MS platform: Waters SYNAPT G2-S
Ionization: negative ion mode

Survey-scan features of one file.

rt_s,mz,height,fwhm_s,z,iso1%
846,475.835,5.8e2,39,-,-
846,304.911,4.6e2,24,-,-
846,245.895,2.8e2,60,-,-
846,410.782,2.4e2,51,-,-
846,330.875,1.9e2,48,-,-
850,241.891,4.5e2,24,-,-
850,210.949,2.5e2,56,-,-
850,272.878,2.2e2,56,-,-
850,197.892,1.9e2,28,-,-
850,261.888,1.3e2,28,-,-
850,376.874,1.1e2,20,-,-
854,644.741,2.2e2,36,-,-
854,357.867,1.9e2,48,-,-
854,533.756,1.0e2,33,-,-
857,309.870,3.0e2,36,-,-
857,493.800,1.4e2,24,-,-
857,426.795,1.3e2,28,-,-
862,197.901,2.6e2,67,-,-
862,433.873,2.6e2,67,-,-
862,582.878,2.1e2,56,-,-
862,328.901,1.0e2,33,-,-
873,196.916,2.7e2,44,-,-
873,565.800,2.2e2,20,-,-
873,134.988,1.6e2,28,-,-
